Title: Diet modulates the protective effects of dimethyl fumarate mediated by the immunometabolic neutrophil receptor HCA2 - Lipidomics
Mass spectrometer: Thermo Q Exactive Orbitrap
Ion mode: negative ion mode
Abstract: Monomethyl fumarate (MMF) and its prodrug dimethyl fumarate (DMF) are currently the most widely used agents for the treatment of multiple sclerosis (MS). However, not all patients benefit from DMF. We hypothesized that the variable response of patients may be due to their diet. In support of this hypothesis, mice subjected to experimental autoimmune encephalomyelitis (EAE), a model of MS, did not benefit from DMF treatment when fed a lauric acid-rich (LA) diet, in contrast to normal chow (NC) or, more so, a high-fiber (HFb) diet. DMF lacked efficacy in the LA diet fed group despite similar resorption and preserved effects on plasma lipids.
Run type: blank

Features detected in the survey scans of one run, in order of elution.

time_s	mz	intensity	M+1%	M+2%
520	1200.517	1.6e5	-	-
520	666.509	1.6e5	-	-
520	826.663	1.4e5	46	-
520	2665.815	1.4e5	-	-
520	1809.208	1.3e5	-	-
520	1648.222	1.1e5	-	-
520	995.551	9.0e4	-	-
520	1268.503	8.8e4	-	-
522	782.637	4.3e7	46	13
522	722.616	1.1e7	43	10
522	850.625	7.1e6	50	13
522	918.612	4.6e6	43	16
522	753.541	3.6e6	47	12
522	986.599	2.7e6	50	19
522	781.631	1.9e6	-	-
522	1520.273	1.6e6	81	42
522	1588.261	1.5e6	95	44
522	1656.249	1.4e6	88	46
522	1724.237	1.2e6	82	46
522	1190.561	7.8e5	62	25
522	1792.222	7.7e5	102	45
522	775.523	6.2e5	44	-
522	1860.208	5.9e5	137	57
522	1928.196	5.6e5	92	42
522	796.652	4.4e5	67	-
522	908.584	4.4e5	41	39
522	843.510	4.4e5	57	-
522	772.608	4.1e5	52	39
522	1000.615	3.9e5	34	18
522	2462.860	3.9e5	50	-
522	864.640	3.9e5	34	-
522	976.570	3.5e5	50	47
522	849.618	3.4e5	-	-
522	1068.602	3.4e5	40	-
522	2529.850	3.1e5	87	-
522	1003.588	3.1e5	37	-
522	867.615	2.9e5	30	-
522	935.601	2.9e5	39	-
522	1513.161	2.8e5	78	-
522	2393.880	2.7e5	119	-
522	723.565	2.6e5	-	-
522	1491.179	2.5e5	130	-
522	1071.575	2.2e5	54	-
522	1581.145	2.1e5	104	-
522	1139.563	2.1e5	-	-
522	752.534	2.1e5	-	-
522	2597.828	2.1e5	117	-
522	2064.166	2.0e5	82	-
522	1180.533	2.0e5	68	-
522	1742.227	1.9e5	-	-
522	1673.241	1.9e5	-	-
522	979.485	1.7e5	-	-
522	1945.187	1.6e5	-	-
522	2133.156	1.6e5	-	-
522	1714.207	1.6e5	85	108
522	912.595	1.4e5	-	-
522	1875.221	1.4e5	-	-
522	2327.896	1.3e5	-	-
522	1918.172	1.3e5	109	-
522	1782.193	1.3e5	-	-
522	1115.460	1.2e5	-	-
522	1320.517	1.2e5	-	-
522	1252.529	1.2e5	74	-
522	1784.195	1.2e5	-	-
522	1275.537	1.2e5	-	-
522	790.604	1.2e5	-	-
522	985.593	1.2e5	-	-
522	1850.178	1.1e5	-	-
522	1030.625	1.1e5	-	-
522	1655.244	9.9e4	-	-
522	383.353	9.7e4	-	-
523	1054.587	2.0e6	58	21
523	1122.574	1.3e6	57	-
523	840.596	3.9e5	43	51
523	932.628	3.9e5	47	-
523	799.627	3.8e5	-	-
523	1326.534	3.7e5	68	28
523	1136.589	3.5e5	51	-
523	1044.558	3.1e5	35	56
523	911.498	2.7e5	46	-
523	1394.523	2.6e5	-	-
523	1996.181	2.5e5	110	84
523	1272.563	2.4e5	53	-
523	1048.568	2.3e5	63	-
523	1649.133	1.9e5	75	-
523	1806.238	1.9e5	82	-
523	917.606	1.9e5	-	-
523	1248.519	1.4e5	57	-
523	1116.556	1.4e5	82	-
523	962.638	1.1e5	-	-
526	1258.547	5.6e5	49	24
526	1204.578	2.7e5	68	-
526	1184.543	1.1e5	72	-
531	1546.170	3.8e5	89	54
531	1750.132	2.4e5	74	36
531	783.588	2.2e5	68	-
533	1478.183	4.2e5	107	41
533	893.510	3.1e5	-	-
533	1682.145	3.0e5	113	47
533	1818.119	2.2e5	94	-
533	740.601	2.2e5	-	-
533	1230.472	1.7e5	-	-
533	938.491	1.7e5	-	-
533	1886.103	1.6e5	-	-
533	1285.447	1.6e5	-	-
533	954.464	1.2e5	-	-
533	839.464	1.1e5	-	-
534	798.504	5.6e5	44	38
534	976.445	5.3e5	55	32
534	840.470	5.0e5	45	-
534	908.457	4.8e5	35	-
534	866.491	4.1e5	38	47
534	1614.155	3.9e5	80	34
534	2267.607	3.2e5	143	94
534	1503.072	3.0e5	-	-
534	1044.432	2.9e5	46	31
534	1070.453	2.6e5	63	49
534	961.497	2.4e5	50	-
534	1162.485	2.3e5	-	-
534	1112.419	2.2e5	39	-
534	1979.990	2.1e5	83	52
534	1562.037	1.8e5	-	-
534	1142.453	1.4e5	-	-
534	1095.501	1.4e5	-	-
534	1564.042	1.4e5	-	-
534	2471.555	1.3e5	-	-
534	1056.708	1.3e5	74	-
534	1589.054	1.2e5	-	-
534	1765.996	1.0e5	158	-
534	1180.407	9.7e4	-	-
535	740.546	6.5e7	42	11
535	808.533	9.3e6	45	11
535	876.520	4.1e6	50	16
535	739.539	4.1e6	-	-
535	1504.078	1.7e6	78	37
535	1482.097	1.5e6	90	36
535	1572.065	1.2e6	90	44
535	1640.054	9.6e5	96	46
535	1708.040	8.0e5	92	43
535	807.527	5.8e5	-	-
535	1776.027	5.7e5	80	50
535	1026.511	3.5e5	53	-
535	958.524	3.5e5	59	-
535	2404.580	3.0e5	57	-
535	822.549	2.3e5	44	-
535	2245.619	2.2e5	142	-
535	870.503	2.1e5	38	-
535	1481.092	1.9e5	-	-
535	1138.441	1.7e5	49	-
535	1006.478	1.7e5	-	-
535	2540.550	1.7e5	-	-
535	852.559	1.7e5	64	-
535	1298.459	1.5e5	50	-
535	907.454	1.4e5	-	-
535	960.480	1.4e5	-	-
535	1698.012	1.3e5	150	-
535	1657.047	1.2e5	-	-
535	1630.020	1.2e5	-	-
535	2607.532	1.1e5	-	-
535	1058.446	9.6e4	-	-
537	944.508	3.3e6	40	16
537	1012.495	2.2e6	43	16
537	825.523	6.0e5	46	13
537	1216.457	4.7e5	64	17
537	1844.012	4.3e5	83	56
537	934.479	4.1e5	48	52
537	875.514	3.2e5	-	-
537	1002.466	3.1e5	57	44
537	1912.003	2.8e5	98	51
537	943.502	2.6e5	-	-
537	1029.483	2.4e5	52	-
537	890.536	2.4e5	56	-
537	1571.056	2.0e5	-	-
537	2335.589	1.9e5	130	94
537	1097.469	1.6e5	-	-
537	1074.464	1.6e5	49	-
537	1011.489	1.5e5	-	-
537	738.533	1.5e5	-	-
537	1725.029	1.5e5	-	-
537	2047.971	1.4e5	91	-
537	1165.457	1.3e5	-	-
537	988.533	1.1e5	-	-
537	1056.524	1.1e5	-	-
537	1028.468	1.1e5	-	-
537	1079.476	1.1e5	-	-
537	1210.439	1.0e5	-	-
537	2116.969	9.9e4	-	-
537	920.547	9.6e4	-	-
539	1080.482	1.3e6	50	15
539	1148.470	7.9e5	48	17
539	1284.443	3.3e5	-	-
539	1094.498	2.8e5	-	-
539	1352.431	2.4e5	60	-
539	1420.418	1.4e5	-	-
539	894.513	1.2e5	-	-
539	975.440	1.1e5	-	-
539	1206.430	9.8e4	-	-
539	1274.415	9.5e4	-	-
539	1231.476	9.1e4	-	-
539	1043.426	8.5e4	-	-
